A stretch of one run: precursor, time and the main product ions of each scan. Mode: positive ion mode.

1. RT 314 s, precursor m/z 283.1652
93.075:0.13
95.091:0.17
105.075:0.16
107.091:0.13
119.090:0.12
133.106:0.11
145.105:0.16
159.121:0.25
161.137:0.14
181.092:0.10
187.111:0.09
190.098:0.10
191.111:0.11
196.102:0.15
197.112:0.16
200.119:0.17
206.119:0.43
215.124:0.77
224.129:1.00
233.135:0.32
269.109:0.11
271.127:0.10

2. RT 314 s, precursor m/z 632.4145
135.121:0.06
147.122:0.10
159.122:0.12
337.257:0.07
353.248:0.10
355.266:0.62
356.271:0.15
371.261:0.07
373.279:0.19
391.289:0.06
427.220:0.07
429.232:0.12
445.227:0.10
447.243:0.36
448.244:0.14
463.241:0.09
465.255:0.17
481.248:0.08
536.237:0.15
605.899:0.06
629.346:0.07
632.415:1.00

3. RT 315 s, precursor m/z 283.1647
95.091:0.12
105.075:0.11
107.091:0.08
119.091:0.08
131.090:0.09
133.107:0.12
145.106:0.10
159.122:0.16
161.137:0.17
178.099:0.09
181.093:0.08
187.108:0.10
196.099:0.11
197.114:0.13
200.119:0.11
203.106:0.10
206.119:0.31
215.123:0.63
223.119:0.09
224.129:1.00
233.134:0.24
269.110:0.11

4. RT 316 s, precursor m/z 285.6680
95.091:0.12
105.075:0.09
107.091:0.08
133.106:0.07
145.105:0.09
147.121:0.07
157.106:0.07
159.121:0.11
161.137:0.09
187.110:0.10
190.100:0.06
196.102:0.12
197.113:0.10
200.118:0.10
203.106:0.07
206.119:0.26
215.124:0.63
223.121:0.09
224.129:1.00
233.135:0.22
269.108:0.07
271.125:0.08

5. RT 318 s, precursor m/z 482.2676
86.103:0.03
126.134:0.02
132.086:0.03
158.101:0.09
160.082:0.04
169.138:0.06
176.112:0.26
177.115:0.05
188.148:0.09
189.151:0.02
245.169:0.05
279.173:0.05
289.196:0.23
290.199:0.06
317.183:0.25
318.185:0.05
335.193:1.00
336.197:0.16
337.197:0.03
353.204:0.76
354.208:0.13
355.208:0.02

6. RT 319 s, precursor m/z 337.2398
81.075:0.05
95.090:0.05
107.092:0.07
110.980:0.09
123.051:0.08
128.992:0.05
145.103:0.07
149.064:0.07
151.116:0.05
159.125:0.06
161.019:0.05
163.082:0.09
173.136:0.05
208.065:0.06
209.140:0.05
249.117:0.09
303.200:0.05
317.184:0.24
318.179:0.05
319.233:0.08
335.194:1.00
337.240:0.18

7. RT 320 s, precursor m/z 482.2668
86.104:0.02
158.101:0.05
160.081:0.02
169.137:0.03
169.175:0.03
176.112:0.12
177.114:0.02
188.148:0.04
241.157:0.05
245.170:0.02
279.175:0.02
289.194:0.11
290.197:0.02
317.182:0.24
318.186:0.04
335.193:1.00
336.197:0.14
337.197:0.02
339.183:0.02
353.203:0.69
354.207:0.12
355.206:0.02

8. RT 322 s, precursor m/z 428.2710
85.035:0.05
107.091:0.05
119.091:0.05
133.106:0.06
145.106:0.08
147.122:0.12
159.122:0.08
161.137:0.11
199.152:0.05
207.142:0.05
211.152:0.05
213.168:0.09
245.158:0.08
247.174:0.12
261.189:0.06
337.257:0.06
355.266:1.00
356.270:0.25
373.277:0.29
374.281:0.08
411.223:0.16
412.227:0.05

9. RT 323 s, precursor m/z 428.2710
85.035:0.03
133.106:0.03
145.107:0.05
147.122:0.06
159.122:0.06
161.137:0.04
185.137:0.03
199.153:0.05
213.168:0.07
227.183:0.04
245.158:0.07
247.173:0.06
254.206:0.04
261.188:0.04
337.256:0.05
355.266:1.00
356.270:0.28
357.273:0.04
373.277:0.10
393.213:0.04
411.223:0.15
412.226:0.04

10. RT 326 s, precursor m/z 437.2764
109.106:0.09
135.123:0.09
145.107:0.10
147.121:0.10
159.123:0.14
204.179:0.26
227.184:0.09
267.206:0.16
276.202:0.16
317.183:0.09
335.191:0.54
339.227:0.15
353.206:0.31
355.265:1.00
356.272:0.23
407.169:0.11
409.186:0.42
410.188:0.14
411.191:0.10
427.195:0.26
429.230:0.09
434.294:0.10

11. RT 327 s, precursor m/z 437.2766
121.108:0.13
131.091:0.10
135.122:0.13
147.122:0.12
149.102:0.12
159.124:0.14
161.139:0.16
204.179:0.13
213.170:0.16
267.211:0.18
276.199:0.12
317.182:0.19
335.194:0.85
336.197:0.15
353.201:0.55
355.267:1.00
356.271:0.30
407.175:0.15
409.184:0.29
411.225:0.10
427.193:0.28
429.239:0.11

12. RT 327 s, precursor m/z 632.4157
213.168:0.02
245.158:0.03
299.143:0.12
300.146:0.03
327.137:0.02
337.257:0.05
355.267:1.00
356.270:0.31
357.274:0.04
373.277:0.20
374.280:0.05
428.272:0.03
429.167:0.03
429.236:0.05
447.245:0.21
448.247:0.07
465.256:0.51
466.260:0.15
467.258:0.04
483.266:0.09
484.269:0.02
536.236:0.02

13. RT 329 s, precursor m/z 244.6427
81.076:0.23
97.973:0.28
105.075:0.35
107.091:0.42
115.983:0.19
119.091:0.19
131.091:0.24
145.105:0.32
147.121:0.19
159.123:0.22
169.075:0.22
170.083:0.63
183.092:0.23
193.043:0.24
197.110:0.25
203.064:0.25
203.106:0.22
206.119:0.32
215.124:0.27
224.129:1.00
233.135:0.37
239.183:0.18

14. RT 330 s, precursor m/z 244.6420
79.061:0.21
91.060:0.26
97.974:0.22
105.075:0.41
107.091:0.37
119.090:0.25
131.090:0.20
145.105:0.20
146.112:0.17
159.121:0.28
169.076:0.21
170.082:0.46
177.089:0.23
185.053:0.23
193.044:0.21
196.099:0.19
197.108:0.18
203.064:0.22
206.118:0.38
215.123:0.23
224.129:1.00
233.135:0.23

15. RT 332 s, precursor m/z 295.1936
81.076:0.32
91.060:0.18
93.076:0.18
95.091:0.19
105.075:0.20
107.091:0.26
119.091:0.18
121.105:0.15
123.049:0.99
131.091:0.17
133.106:0.18
145.107:0.15
163.080:0.16
170.083:0.35
174.095:0.33
196.096:0.15
203.113:0.37
206.118:0.17
209.074:0.15
215.124:0.18
224.129:1.00
233.133:0.44

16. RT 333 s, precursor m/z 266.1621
81.075:0.17
91.060:0.12
105.075:0.20
107.091:0.15
119.091:0.15
121.104:0.09
131.090:0.11
149.099:0.11
159.121:0.11
169.075:0.15
170.082:0.14
177.091:0.12
183.089:0.11
190.098:0.10
193.042:0.12
196.099:0.13
197.108:0.10
199.153:0.09
206.118:0.17
215.123:0.23
224.129:1.00
233.134:0.32

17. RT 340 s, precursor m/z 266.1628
81.076:0.12
91.059:0.14
95.091:0.14
105.074:0.23
107.091:0.36
119.091:0.19
142.053:0.15
145.106:0.12
147.121:0.15
169.076:0.15
170.081:0.29
176.083:0.12
183.090:0.18
196.098:0.13
197.112:0.15
203.063:0.14
203.106:0.13
206.120:0.24
215.123:0.31
224.129:1.00
225.132:0.14
233.133:0.26

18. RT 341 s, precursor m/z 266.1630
93.075:0.17
95.090:0.12
97.974:0.13
105.075:0.28
107.091:0.37
115.983:0.13
147.121:0.12
149.102:0.15
159.122:0.18
169.073:0.13
170.085:0.43
176.084:0.16
177.094:0.13
179.089:0.13
183.090:0.20
185.051:0.14
190.097:0.13
196.097:0.12
206.118:0.24
215.124:0.22
224.129:1.00
233.135:0.45

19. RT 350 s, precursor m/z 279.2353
81.076:0.40
91.060:0.46
93.075:0.33
95.091:0.44
107.091:0.43
109.107:0.31
121.106:0.28
130.052:0.22
135.123:0.21
143.061:0.22
147.122:0.31
169.074:0.31
170.083:0.33
177.090:0.26
183.090:0.21
197.104:0.24
206.117:0.23
215.124:0.31
224.129:1.00
225.136:0.51
233.135:0.40
269.110:0.21

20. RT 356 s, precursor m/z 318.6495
95.091:0.13
105.075:0.17
107.090:0.13
119.091:0.16
121.107:0.10
133.106:0.12
145.107:0.14
147.124:0.13
157.108:0.10
159.120:0.16
192.037:0.10
204.000:0.36
220.033:0.28
222.010:0.34
238.042:0.33
240.023:0.16
246.010:0.16
254.034:0.18
256.053:0.27
264.022:0.48
282.033:1.00
300.040:0.12

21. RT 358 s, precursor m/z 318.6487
93.077:0.18
105.075:0.14
107.092:0.16
109.107:0.13
119.090:0.24
145.105:0.23
147.121:0.16
159.120:0.27
161.136:0.17
173.136:0.14
202.022:0.20
204.001:0.43
220.031:0.18
222.010:0.67
238.043:0.28
240.018:0.17
246.011:0.22
254.036:0.15
256.053:0.33
264.021:0.61
282.032:1.00
300.043:0.13

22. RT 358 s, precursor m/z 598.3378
107.091:0.03
145.105:0.03
146.065:1.00
147.066:0.09
147.119:0.05
161.137:0.03
162.060:0.83
163.062:0.10
190.054:0.69
191.058:0.10
199.153:0.03
208.064:0.86
209.068:0.13
227.147:0.04
245.155:0.05
259.170:0.04
319.245:0.04
337.255:0.08
355.266:0.96
356.270:0.26
373.280:0.04
462.264:0.06

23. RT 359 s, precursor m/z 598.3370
133.106:0.02
145.104:0.02
146.065:0.55
147.069:0.05
147.119:0.03
159.120:0.03
162.059:1.00
163.061:0.09
185.139:0.02
190.054:0.72
191.058:0.09
199.152:0.02
208.064:0.96
209.067:0.14
227.181:0.03
245.156:0.07
247.172:0.04
319.243:0.03
337.256:0.04
355.264:0.84
356.269:0.25
462.272:0.04

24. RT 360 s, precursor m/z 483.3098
95.092:0.04
145.105:0.05
149.101:0.10
181.983:0.04
189.133:0.06
199.992:0.04
299.141:0.05
317.180:0.10
333.240:0.10
335.191:0.31
336.193:0.07
353.200:0.29
355.265:0.06
442.196:0.04
460.204:0.20
461.208:0.06
464.288:0.04
467.202:0.11
478.214:0.27
479.215:0.09
481.285:0.07
483.308:1.00

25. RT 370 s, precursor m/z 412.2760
95.091:0.07
107.091:0.07
119.090:0.06
121.106:0.08
133.107:0.07
135.121:0.13
147.122:0.12
149.137:0.09
161.137:0.12
163.154:0.08
175.153:0.10
195.141:0.09
215.184:0.12
221.158:0.08
229.199:0.06
243.215:0.08
247.173:0.13
261.189:0.07
275.205:0.07
357.282:1.00
358.283:0.21
395.227:0.10

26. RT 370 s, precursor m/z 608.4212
149.137:0.03
161.137:0.03
195.142:0.03
215.183:0.04
221.157:0.04
247.172:0.04
261.188:0.03
275.204:0.04
339.270:0.04
357.282:1.00
358.284:0.27
359.288:0.04
403.270:0.03
412.276:0.04
413.238:0.04
431.249:0.17
432.252:0.05
447.243:0.10
449.259:0.48
450.263:0.12
467.270:0.21
468.272:0.06

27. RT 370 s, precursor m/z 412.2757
95.091:0.09
107.090:0.09
109.107:0.11
121.105:0.09
133.106:0.10
135.121:0.21
147.121:0.17
149.137:0.16
159.122:0.08
161.136:0.17
163.153:0.12
175.153:0.12
195.141:0.09
201.169:0.08
215.183:0.13
221.157:0.09
247.173:0.17
261.187:0.12
275.206:0.09
357.282:1.00
358.285:0.21
395.229:0.11

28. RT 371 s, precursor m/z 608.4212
161.137:0.04
195.142:0.04
215.182:0.04
221.156:0.04
247.173:0.04
261.189:0.03
275.203:0.04
339.271:0.04
357.282:1.00
358.285:0.27
359.288:0.04
403.271:0.03
413.237:0.04
431.249:0.17
432.252:0.04
447.243:0.12
448.247:0.03
449.258:0.45
450.262:0.14
465.253:0.04
467.271:0.20
468.272:0.06

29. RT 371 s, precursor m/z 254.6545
81.076:0.44
91.060:0.51
93.075:0.55
95.092:0.66
107.091:1.00
109.106:0.54
119.091:0.53
123.044:0.51
130.051:0.39
137.061:0.37
143.059:0.37
144.066:0.43
147.120:0.33
150.067:0.40
157.075:0.35
163.074:0.35
170.082:0.45
177.090:0.44
203.063:0.42
207.060:0.39
217.079:0.47
225.136:0.87

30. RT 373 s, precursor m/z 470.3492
81.078:0.07
85.035:0.26
95.090:0.07
107.092:0.07
109.106:0.07
111.084:0.06
121.106:0.17
135.122:0.21
144.106:0.08
149.138:0.09
161.137:0.07
259.208:0.08
277.220:0.24
278.224:0.09
379.250:0.11
413.238:0.11
431.246:0.12
447.240:0.06
449.260:0.16
467.274:0.08
468.283:0.08
470.352:1.00

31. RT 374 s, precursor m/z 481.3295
149.102:0.02
184.077:0.03
191.110:0.03
306.220:0.01
306.282:0.63
307.286:0.23
308.291:0.02
313.217:0.03
341.212:0.03
357.285:0.01
397.274:0.07
398.276:0.04
414.239:0.02
431.250:0.02
432.254:0.02
437.265:0.06
438.265:0.02
449.256:0.03
450.260:0.03
463.314:0.02
468.276:0.03
481.330:1.00

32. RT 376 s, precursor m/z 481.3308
109.108:0.02
147.119:0.03
149.102:0.04
184.078:0.06
191.110:0.02
299.264:0.02
306.282:0.67
307.287:0.24
308.289:0.05
313.221:0.02
315.230:0.02
357.282:0.03
397.276:0.10
413.240:0.03
414.239:0.02
432.252:0.05
437.267:0.09
438.265:0.04
449.261:0.03
450.261:0.06
479.280:0.04
481.331:1.00

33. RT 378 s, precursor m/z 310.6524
95.092:0.07
107.091:0.08
119.091:0.08
123.050:0.18
145.105:0.08
147.122:0.08
159.120:0.09
184.011:0.07
186.026:0.14
202.022:0.16
204.038:0.12
213.168:0.09
220.033:0.23
222.048:0.22
230.018:0.20
238.044:0.39
240.058:0.24
248.026:0.44
249.031:0.08
266.038:1.00
267.039:0.11
284.047:0.13

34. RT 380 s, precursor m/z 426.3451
85.109:0.24
89.066:1.00
95.090:0.15
121.106:0.11
123.051:0.10
133.092:0.93
145.106:0.12
149.101:0.50
150.105:0.14
151.082:0.09
157.105:0.09
159.123:0.10
165.095:0.27
177.117:0.46
189.131:0.10
195.125:0.09
215.196:0.09
231.182:0.09
239.155:0.12
283.179:0.41
409.313:0.29
411.331:0.26

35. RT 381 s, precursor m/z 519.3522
86.103:0.01
125.006:0.01
184.078:0.29
185.081:0.01
431.252:0.01
449.259:0.02
467.272:0.01
483.307:0.01
483.809:0.01
517.387:0.01
519.352:1.00

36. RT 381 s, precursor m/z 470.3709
71.094:0.07
85.107:0.18
89.066:0.83
117.095:0.07
131.075:0.08
133.092:1.00
134.095:0.07
135.122:0.07
145.107:0.07
171.180:0.14
177.117:0.46
199.154:0.05
215.204:0.14
230.122:0.07
262.146:0.05
327.207:0.13
413.240:0.07
449.259:0.11
453.346:0.13
467.282:0.07
467.312:0.13
468.315:0.05

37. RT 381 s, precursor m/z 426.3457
89.065:1.00
93.075:0.39
109.105:0.35
119.090:0.30
121.107:0.30
123.047:0.44
131.090:0.29
133.090:0.94
135.122:0.30
147.124:0.33
149.100:0.86
157.108:0.26
159.121:0.40
161.136:0.61
165.095:0.96
171.180:0.36
199.154:0.32
213.165:0.39
283.176:0.42
409.315:0.38
411.329:0.51
424.180:0.26

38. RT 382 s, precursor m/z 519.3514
86.103:0.01
104.112:0.01
125.005:0.02
184.077:0.43
185.081:0.02
431.249:0.02
449.260:0.04
450.263:0.01
467.270:0.02
483.308:0.01
483.807:0.01
516.381:0.01
517.384:0.02
519.352:1.00

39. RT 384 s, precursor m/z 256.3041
91.060:0.05
93.076:0.10
105.075:0.08
107.091:0.07
119.090:0.04
121.107:0.05
130.051:0.06
137.059:0.05
143.061:0.05
147.120:0.05
163.076:0.04
164.085:0.04
170.084:0.08
175.034:0.04
177.090:0.08
184.099:0.05
197.105:0.04
199.068:0.05
216.131:0.05
225.136:0.09
251.098:0.05
256.304:1.00

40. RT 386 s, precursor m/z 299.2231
79.060:0.02
81.077:0.03
91.060:1.00
95.091:0.04
105.074:0.02
109.110:0.02
119.092:0.02
121.108:0.02
123.121:0.02
131.092:0.02
145.108:0.02
147.121:0.03
179.038:0.02
212.241:0.62
213.245:0.02
246.163:0.02
299.223:0.13

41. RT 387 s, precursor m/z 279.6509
81.076:0.09
86.102:0.16
95.091:0.11
104.113:0.65
112.996:0.32
125.005:0.28
131.007:0.25
136.936:0.29
149.018:0.13
154.946:0.16
162.952:0.16
163.021:0.07
172.956:0.17
180.962:0.22
184.078:1.00
185.080:0.08
190.967:0.11
198.972:0.29
210.972:0.09
216.984:0.22
225.138:0.08
228.982:0.13

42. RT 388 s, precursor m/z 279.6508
86.102:0.25
95.091:0.20
104.113:0.54
107.092:0.17
112.996:0.42
118.927:0.17
125.004:0.39
131.007:0.30
136.935:0.37
139.036:0.12
149.017:0.21
154.945:0.28
162.951:0.16
172.957:0.15
180.964:0.29
181.026:0.11
184.077:1.00
190.968:0.22
198.972:0.31
210.970:0.14
216.982:0.49
228.979:0.15

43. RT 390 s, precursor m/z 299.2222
91.060:1.00
93.072:0.05
95.092:0.12
107.089:0.07
109.108:0.04
119.091:0.06
121.105:0.08
147.123:0.05
159.121:0.05
163.117:0.05
212.242:0.71
299.223:0.39

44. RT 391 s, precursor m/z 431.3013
95.092:0.03
105.075:0.04
109.107:0.05
119.090:0.06
143.091:0.04
151.081:0.04
159.122:0.04
171.120:0.05
173.100:0.05
173.135:0.04
183.120:0.06
209.139:0.04
210.143:0.05
211.152:0.04
213.169:0.04
255.216:0.06
353.249:0.10
393.282:0.07
411.292:0.16
411.322:0.10
412.328:0.04
431.300:1.00

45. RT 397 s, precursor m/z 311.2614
69.074:0.27
81.076:0.52
91.061:0.34
93.076:0.33
95.093:0.88
107.091:0.59
109.106:1.00
119.092:0.29
121.035:0.28
121.107:0.29
131.090:0.27
135.123:0.44
137.099:0.31
147.119:0.39
151.041:0.28
161.142:0.35
165.096:0.93
173.138:0.27
189.092:0.27
197.048:0.29
293.211:0.40
309.301:0.30

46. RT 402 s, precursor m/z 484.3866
71.093:0.09
85.106:0.13
89.066:0.94
90.069:0.05
99.122:0.06
133.091:1.00
134.095:0.07
141.169:0.11
177.117:0.45
178.119:0.07
185.194:0.10
221.143:0.05
229.220:0.11
239.152:0.05
273.247:0.07
283.178:0.05
327.204:0.16
328.209:0.05
467.360:0.16
481.334:0.07
482.297:0.12
482.805:0.07

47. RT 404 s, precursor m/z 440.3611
85.108:0.15
89.066:0.68
95.092:0.09
119.091:0.09
123.123:0.07
133.091:0.59
135.124:0.07
141.167:0.08
147.120:0.08
149.101:1.00
151.081:0.10
159.123:0.10
165.094:0.09
177.117:0.24
185.195:0.08
189.133:0.55
195.126:0.11
203.147:0.18
283.178:0.19
425.343:0.08
438.275:0.31
438.773:0.09

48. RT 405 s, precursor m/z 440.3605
85.108:0.17
89.066:0.63
95.092:0.13
133.091:0.48
135.120:0.08
145.106:0.07
147.124:0.10
149.101:1.00
150.105:0.12
151.080:0.13
159.122:0.10
165.097:0.09
175.117:0.15
177.117:0.18
189.132:0.46
203.147:0.12
266.289:0.10
283.181:0.15
423.330:0.14
425.345:0.14
438.275:0.17
438.775:0.17

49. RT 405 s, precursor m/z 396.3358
85.107:0.63
89.065:1.00
95.092:0.32
107.089:0.27
133.092:0.59
135.121:0.36
145.106:0.41
147.120:0.32
177.118:0.57
184.117:0.32
189.130:0.28
195.121:0.27
213.170:0.24
239.156:0.28
311.190:0.85
312.196:0.25
329.209:0.44
335.198:0.41
337.214:0.39
353.217:0.25
355.222:0.60
379.315:0.45

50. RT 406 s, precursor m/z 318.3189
91.060:1.00
92.062:0.09
95.092:0.05
109.107:0.04
135.124:0.03
207.061:0.04
226.257:0.75
227.259:0.18
311.191:0.04
318.319:0.77

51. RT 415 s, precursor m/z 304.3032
91.060:0.99
92.062:0.05
212.241:1.00
213.246:0.16
247.102:0.08
304.304:0.99

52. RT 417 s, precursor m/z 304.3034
91.060:0.97
92.066:0.05
107.090:0.06
212.241:0.96
213.243:0.11
304.305:1.00

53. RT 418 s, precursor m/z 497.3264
86.103:0.02
89.065:0.05
133.089:0.06
184.076:0.10
258.117:0.02
289.166:0.02
333.191:0.03
479.321:0.02
495.316:0.11
497.325:1.00

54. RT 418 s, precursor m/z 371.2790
95.094:0.05
98.980:0.10
107.089:0.04
109.106:0.05
119.091:0.05
131.091:0.03
135.120:0.04
149.140:0.04
159.123:0.03
161.137:0.07
163.151:0.05
172.977:0.03
173.135:0.03
190.988:0.04
201.167:0.03
209.002:0.06
251.009:0.04
355.267:0.04
369.195:0.03
369.357:0.04
371.280:1.00

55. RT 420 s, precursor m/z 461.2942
89.066:0.04
95.090:0.02
109.106:0.02
133.093:0.06
135.121:0.02
149.102:0.04
149.137:0.02
151.079:0.04
161.138:0.02
189.132:0.03
189.167:0.02
191.112:0.02
207.063:0.02
292.305:0.02
333.188:0.04
337.211:0.02
355.220:0.03
377.217:0.02
458.284:0.09
458.788:0.06
459.332:1.00
461.294:0.57

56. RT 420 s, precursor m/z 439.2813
73.035:0.04
89.066:0.08
123.123:0.03
133.091:0.10
135.121:0.05
149.100:0.04
151.080:0.04
159.121:0.03
161.137:0.03
165.096:0.05
177.117:0.11
251.086:0.04
266.288:0.05
277.098:0.04
289.172:0.04
333.189:0.06
377.216:0.04
414.260:0.05
436.273:0.25
436.776:0.20
437.242:0.05
439.281:1.00

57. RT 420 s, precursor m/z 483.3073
89.066:0.05
104.110:0.04
123.123:0.04
125.004:0.04
133.092:0.11
135.127:0.03
144.081:0.09
177.113:0.06
184.079:0.05
224.093:0.04
240.106:0.03
289.166:0.04
308.302:0.05
317.248:0.06
333.192:0.03
445.275:0.04
480.295:0.07
480.340:0.06
480.802:0.08
481.329:0.37
481.791:0.04
483.306:1.00

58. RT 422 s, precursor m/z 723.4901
355.266:0.01
723.490:1.00

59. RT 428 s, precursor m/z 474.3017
95.091:0.02
121.107:0.02
131.076:0.08
135.124:0.02
147.122:0.03
159.120:0.02
161.141:0.02
165.094:0.04
171.122:0.02
175.155:0.03
181.084:0.03
194.110:0.02
201.100:0.03
230.119:0.04
261.159:0.02
307.158:0.02
438.292:0.31
438.792:0.19
439.294:0.08
439.800:0.03
443.263:0.02
474.300:1.00

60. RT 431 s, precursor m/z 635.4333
99.088:0.01
103.080:0.01
115.081:0.01
131.075:0.08
132.077:0.01
133.094:0.01
189.116:0.01
193.118:0.01
201.098:0.01
230.122:0.01
335.198:0.01
353.204:0.01
421.240:0.01
599.391:0.11
599.893:0.06
600.399:0.03
600.892:0.01
601.389:0.01
632.386:0.01
633.388:0.01
633.463:0.01
635.431:1.00

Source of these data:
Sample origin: Mus musculus
Mass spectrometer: impact
Extract: 50% methanol
Infection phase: post
Treatment: Trypanosoma cruzi infection (CL+Luc)
Method: LC-MS C18 positive ESI, maXis Impact
Latitude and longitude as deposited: 32.84 N, 117.26 W
Time: day 24 post-infection
Health: Chagas disease (infected)
Material: feces
Tags: Chagas, fecal, Trypanosoma cruzi
Accession: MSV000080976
